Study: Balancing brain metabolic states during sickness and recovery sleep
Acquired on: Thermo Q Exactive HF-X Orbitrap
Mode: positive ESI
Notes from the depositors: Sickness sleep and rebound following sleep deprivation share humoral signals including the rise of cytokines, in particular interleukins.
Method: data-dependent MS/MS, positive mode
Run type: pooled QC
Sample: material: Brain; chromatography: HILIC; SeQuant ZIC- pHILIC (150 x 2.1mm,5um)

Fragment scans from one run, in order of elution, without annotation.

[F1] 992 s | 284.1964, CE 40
strong (>30%): 73.9472 121.0030 145.8960 164.8159 239.1378

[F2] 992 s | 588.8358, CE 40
strong (>30%): 236.9086 412.8654
medium (5-30%): 214.9258 226.0065 233.1200

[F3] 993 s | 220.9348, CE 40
strong (>30%): 202.9242 220.9348
medium (5-30%): 206.1621

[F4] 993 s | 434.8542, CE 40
strong (>30%): 236.9089
medium (5-30%): 50.0797 137.1651 228.0627 434.8496

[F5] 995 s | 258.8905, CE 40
strong (>30%): 132.0035 214.0913 232.2171 235.9634 258.8900

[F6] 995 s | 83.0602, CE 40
strong (>30%): 55.0543 83.0601
medium (5-30%): 55.8972

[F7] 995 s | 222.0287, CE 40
strong (>30%): 91.0546 118.0422 119.0494 135.0443 163.0383 178.1234 218.1723

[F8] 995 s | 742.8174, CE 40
strong (>30%): 214.9265
medium (5-30%): 66.6600 77.5804 135.9645 145.5768 251.6257 390.8910

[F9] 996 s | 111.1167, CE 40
strong (>30%): 70.0651
medium (5-30%): 55.0543 69.0699
weak (<5%): 96.0683

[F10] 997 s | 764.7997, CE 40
strong (>30%): 236.9084 412.8704
medium (5-30%): 214.9273 332.0489 382.0686 634.4044

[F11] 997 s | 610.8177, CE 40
strong (>30%): 236.9086 434.8542
medium (5-30%): 58.6244

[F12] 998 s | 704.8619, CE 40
strong (>30%): 176.9710 352.9343
medium (5-30%): 98.9842 158.9604 187.2085 520.1924
weak (<5%): 175.1981 345.9663

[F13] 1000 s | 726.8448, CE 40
strong (>30%): 198.9530 374.9126
medium (5-30%): 392.9162 550.8640
weak (<5%): 89.9837 91.0705 327.3080 356.8960 654.3097

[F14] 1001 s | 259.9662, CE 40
strong (>30%): 236.9500
medium (5-30%): 218.9392
weak (<5%): 179.1098 200.9283

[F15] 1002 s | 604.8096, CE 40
strong (>30%): 252.8828
medium (5-30%): 92.0978 123.1608 202.0305

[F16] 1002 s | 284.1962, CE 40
strong (>30%): 232.8366 239.1395 265.8618

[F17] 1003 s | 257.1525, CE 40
strong (>30%): 212.0948
medium (5-30%): 123.0112
weak (<5%): 72.0806 90.0914 98.9841 163.9224 168.0688 227.1054 227.1323 238.9365

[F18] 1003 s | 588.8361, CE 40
strong (>30%): 236.9089 412.8680
medium (5-30%): 214.9270 232.7912 236.8840 346.8823
weak (<5%): 123.9410 225.0675 408.1966 430.8648

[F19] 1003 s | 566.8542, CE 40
strong (>30%): 214.9267
medium (5-30%): 55.0370 86.0032 227.1737 227.2173 304.2892 352.8039

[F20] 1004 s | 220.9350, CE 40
strong (>30%): 202.9244 220.9351
medium (5-30%): 206.1614
weak (<5%): 67.9443 202.9458

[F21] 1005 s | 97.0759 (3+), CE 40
strong (>30%): 97.0760
medium (5-30%): 70.0650
weak (<5%): 52.7153 55.0543 63.4234 69.0697 79.0540 82.0607 100.5906 231.0776

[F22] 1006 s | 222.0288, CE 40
strong (>30%): 58.0651 63.9085 91.0538 107.0489 118.0415 119.0489 121.9893 135.0436 138.0264 178.1221

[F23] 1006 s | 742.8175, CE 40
strong (>30%): 214.9271
medium (5-30%): 187.8701 265.1180 382.7352 383.2185 390.8904 561.1728

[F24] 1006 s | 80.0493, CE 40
strong (>30%): 80.0493
weak (<5%): 53.0387

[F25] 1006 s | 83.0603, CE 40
strong (>30%): 55.0544 83.0602
medium (5-30%): 54.9614

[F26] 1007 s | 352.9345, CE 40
strong (>30%): 158.9605 176.9710
medium (5-30%): 98.9839
weak (<5%): 97.0049 158.9822 232.9247

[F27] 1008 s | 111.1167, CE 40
strong (>30%): 70.0650
medium (5-30%): 69.0697
weak (<5%): 55.0544

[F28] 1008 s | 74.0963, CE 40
strong (>30%): 74.0962
medium (5-30%): 74.0599

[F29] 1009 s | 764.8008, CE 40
strong (>30%): 236.9084 412.8702
medium (5-30%): 88.8712 153.9028 214.9266 232.2330 316.9912 382.2538 439.0819 675.0956

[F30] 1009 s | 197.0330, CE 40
strong (>30%): 161.0217 188.0325
medium (5-30%): 57.0700 127.9876 145.9984 159.9773 170.0221 197.0326
weak (<5%): 105.0340 151.1480

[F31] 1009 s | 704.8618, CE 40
strong (>30%): 176.9710 352.9348
medium (5-30%): 98.9843 158.9605
weak (<5%): 220.7554 232.7318 322.7791 373.4015

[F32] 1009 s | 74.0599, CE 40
strong (>30%): 74.0963
medium (5-30%): 74.0600

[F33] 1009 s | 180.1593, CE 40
strong (>30%): 59.9554 89.0595 90.9717 107.0700 125.1071

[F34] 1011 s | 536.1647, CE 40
strong (>30%): 73.0467 167.0550 299.0612
medium (5-30%): 91.0572 149.0452 228.9150 281.0512 344.9767 359.9253 503.1071

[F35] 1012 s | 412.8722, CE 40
strong (>30%): 227.2792 236.9088
medium (5-30%): 214.9271 304.2767 304.3106 304.7485 362.1743

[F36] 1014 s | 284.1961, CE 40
strong (>30%): 57.8544 74.5302 99.2067 123.2297 133.2313 145.4560 153.4360 228.3974 228.4232 239.1387

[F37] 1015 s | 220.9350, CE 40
strong (>30%): 202.9243 220.9348
medium (5-30%): 206.1613

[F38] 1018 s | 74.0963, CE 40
strong (>30%): 74.0963
medium (5-30%): 74.0599

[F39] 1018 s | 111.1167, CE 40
strong (>30%): 70.0650
medium (5-30%): 69.0697

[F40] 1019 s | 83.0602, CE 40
strong (>30%): 55.0544 83.0602
medium (5-30%): 55.0570

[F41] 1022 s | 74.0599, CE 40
strong (>30%): 74.0599
medium (5-30%): 57.0702

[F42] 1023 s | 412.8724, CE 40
strong (>30%): 236.9090
medium (5-30%): 81.0517 214.9274 228.0949 304.2809 323.3390 394.8874

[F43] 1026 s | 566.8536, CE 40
strong (>30%): 214.9269
medium (5-30%): 53.2965 78.2426 92.8408 127.7930 233.5317 305.5241 403.3505

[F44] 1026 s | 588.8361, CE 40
strong (>30%): 236.9090 412.8631
medium (5-30%): 84.1123 84.9557 214.9274 334.4089 548.5942

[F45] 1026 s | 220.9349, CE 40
strong (>30%): 202.9242 220.9346
medium (5-30%): 206.1624
weak (<5%): 56.0730 147.0826

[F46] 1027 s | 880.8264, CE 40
strong (>30%): 176.9711 352.9347
medium (5-30%): 98.9842 158.9609 229.2451 352.9799
weak (<5%): 76.9864 229.2693 588.1050

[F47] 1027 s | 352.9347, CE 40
strong (>30%): 158.9606 176.9711
medium (5-30%): 98.9841
weak (<5%): 227.2680 304.2884

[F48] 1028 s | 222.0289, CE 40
strong (>30%): 119.0488 135.0440 150.8705 163.0379 173.1495 178.1230

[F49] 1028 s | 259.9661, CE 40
strong (>30%): 236.9500
medium (5-30%): 218.9399
weak (<5%): 176.9741 183.8036 233.0037 236.9273 242.1167 254.9608

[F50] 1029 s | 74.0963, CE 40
strong (>30%): 74.0963
weak (<5%): 57.0699

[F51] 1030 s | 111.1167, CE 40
strong (>30%): 70.0651
medium (5-30%): 69.0699
weak (<5%): 96.0683

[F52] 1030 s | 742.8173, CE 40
strong (>30%): 214.9267
medium (5-30%): 59.9994 64.9518 220.7763 239.2252 309.8681 390.8889

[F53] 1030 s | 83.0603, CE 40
strong (>30%): 55.0544 83.0603
medium (5-30%): 63.0835

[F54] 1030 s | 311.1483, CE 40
strong (>30%): 238.0591 239.0802
medium (5-30%): 171.0438 173.9927 266.0895

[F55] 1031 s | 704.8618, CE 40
strong (>30%): 176.9710 352.9348
medium (5-30%): 98.9837 158.9603
weak (<5%): 106.0128 124.8872 352.9828 437.4709 511.4669 686.4766

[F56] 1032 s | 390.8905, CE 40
strong (>30%): 149.0236 214.9268
medium (5-30%): 175.9505 234.2054 269.1222

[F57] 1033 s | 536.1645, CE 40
strong (>30%): 73.0466 167.0553 299.0614
medium (5-30%): 91.0575 149.0448 283.0304 304.2813 344.9758 415.0371 503.1086

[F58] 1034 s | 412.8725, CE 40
strong (>30%): 236.9087
medium (5-30%): 118.8400 214.9282 236.9322 261.2220 266.1883 342.3229

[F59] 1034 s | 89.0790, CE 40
strong (>30%): 72.0443 89.0787
medium (5-30%): 60.0444 71.0684 72.0807

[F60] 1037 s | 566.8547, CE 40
strong (>30%): 214.9275
medium (5-30%): 55.0241 80.0764 220.2417

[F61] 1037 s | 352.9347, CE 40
strong (>30%): 158.9605 176.9710
medium (5-30%): 98.9841
weak (<5%): 97.0045 304.2807 352.9345

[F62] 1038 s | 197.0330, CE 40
strong (>30%): 161.0218 188.0325
medium (5-30%): 95.0854 125.9720 127.9877 145.9980 159.9776 170.0220 174.9839 197.0324

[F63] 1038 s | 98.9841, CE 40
strong (>30%): 98.9840
weak (<5%): 57.0334 71.0491 79.0541 80.0470 81.0697 82.0288 82.0650

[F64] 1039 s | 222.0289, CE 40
strong (>30%): 58.0654 101.0595 115.1475 128.0511 135.0435 183.2207

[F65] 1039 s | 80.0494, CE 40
strong (>30%): 80.0493
weak (<5%): 74.9473

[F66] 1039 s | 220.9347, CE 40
strong (>30%): 202.9242 220.9347
medium (5-30%): 54.0394 76.9801 140.1246 166.8539 206.1618 211.0566

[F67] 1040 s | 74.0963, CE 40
strong (>30%): 74.0963
medium (5-30%): 74.0600

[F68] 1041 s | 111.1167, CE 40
strong (>30%): 70.0651
medium (5-30%): 55.0542 69.0698

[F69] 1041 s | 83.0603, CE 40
strong (>30%): 55.0544 83.0602
medium (5-30%): 68.4039 69.4519 77.2188

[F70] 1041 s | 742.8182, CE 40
strong (>30%): 214.9270
medium (5-30%): 158.1989 183.0582 234.1704 246.9446 380.0808 390.8910 574.0609

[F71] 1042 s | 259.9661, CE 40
strong (>30%): 236.9501
medium (5-30%): 218.9399
weak (<5%): 190.9428 200.9297 259.9689

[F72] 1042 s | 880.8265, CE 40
strong (>30%): 176.9711 352.9349
medium (5-30%): 98.9842 158.9605
weak (<5%): 91.0218 447.5316

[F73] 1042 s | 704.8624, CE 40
strong (>30%): 176.9711 352.9350
medium (5-30%): 98.9840 158.9606
weak (<5%): 107.0091 228.8954 228.9220 268.1186 304.2880 323.6813

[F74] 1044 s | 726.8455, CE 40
strong (>30%): 198.9530 374.9077 392.9142
medium (5-30%): 228.8925 356.8938 550.8693
weak (<5%): 234.9630 276.9273 304.2697 304.3028

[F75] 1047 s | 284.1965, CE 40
strong (>30%): 88.0472 88.0760 166.1796 169.8033 215.1693 239.1395

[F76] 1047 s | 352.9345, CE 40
strong (>30%): 158.9604 176.9710
medium (5-30%): 98.9839

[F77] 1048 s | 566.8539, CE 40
strong (>30%): 214.9266 227.1816
medium (5-30%): 50.3537 63.8412 75.8487 159.0308 348.6205

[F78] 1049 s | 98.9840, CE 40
strong (>30%): 98.9840
weak (<5%): 71.0491 74.0838 79.0539 81.0696 82.0285 82.0651

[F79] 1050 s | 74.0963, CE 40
strong (>30%): 74.0962
medium (5-30%): 74.0598

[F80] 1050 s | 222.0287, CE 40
strong (>30%): 91.9970 119.0494 131.1537 132.1014

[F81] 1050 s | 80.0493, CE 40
strong (>30%): 80.0492
weak (<5%): 53.0386

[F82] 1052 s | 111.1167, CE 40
strong (>30%): 70.0650
medium (5-30%): 69.0698
weak (<5%): 55.0542 96.0680

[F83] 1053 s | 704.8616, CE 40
strong (>30%): 158.9607 176.9710 352.9344
medium (5-30%): 98.9836
weak (<5%): 53.8961 56.0260 143.8359 228.1165 519.9551

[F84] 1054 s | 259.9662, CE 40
strong (>30%): 236.9500
medium (5-30%): 218.9389
weak (<5%): 176.9736 200.9288

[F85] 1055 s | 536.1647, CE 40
strong (>30%): 73.0467 167.0551 299.0612
medium (5-30%): 91.0573 149.0446 201.9714 281.0514 304.2740 344.9772 359.9238

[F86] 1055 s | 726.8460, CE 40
strong (>30%): 198.9530 374.9082 392.9156
medium (5-30%): 276.9265 356.8974 550.8658
weak (<5%): 232.2211 238.9669

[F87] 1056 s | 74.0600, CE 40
strong (>30%): 74.0600
medium (5-30%): 57.0700

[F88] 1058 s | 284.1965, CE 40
strong (>30%): 80.1128 218.9501 232.8187 239.1388

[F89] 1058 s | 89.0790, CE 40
strong (>30%): 72.0444 72.0807 89.0789
medium (5-30%): 61.0480 71.0683

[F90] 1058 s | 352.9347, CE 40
strong (>30%): 158.9606 176.9711
medium (5-30%): 98.9841
weak (<5%): 158.9823 221.0074

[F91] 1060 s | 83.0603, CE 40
strong (>30%): 55.0544 83.0604
medium (5-30%): 66.8647 73.5928 80.4333

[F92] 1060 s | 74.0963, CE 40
strong (>30%): 74.0963
medium (5-30%): 74.0600

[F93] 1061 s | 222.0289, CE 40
strong (>30%): 58.0651 119.0489 135.0441 163.0385 178.1220

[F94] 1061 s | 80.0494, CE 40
strong (>30%): 80.0493
weak (<5%): 53.0386

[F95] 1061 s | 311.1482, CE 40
strong (>30%): 238.0592 239.0793
medium (5-30%): 145.0981 228.0656 234.0827 239.0344 266.0914

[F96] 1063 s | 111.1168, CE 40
strong (>30%): 70.0650
medium (5-30%): 69.0698
weak (<5%): 55.0543

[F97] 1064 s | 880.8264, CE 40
strong (>30%): 176.9710 352.9348
medium (5-30%): 98.9840 158.9606
weak (<5%): 117.0833 192.8681 352.8844 598.8646

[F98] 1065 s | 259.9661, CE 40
strong (>30%): 236.9500
medium (5-30%): 218.9401
weak (<5%): 200.9277

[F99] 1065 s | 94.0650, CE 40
strong (>30%): 94.0650

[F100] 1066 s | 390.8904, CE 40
strong (>30%): 149.0230 214.9265 304.2867
medium (5-30%): 66.9848 76.0524 160.9578 353.0463
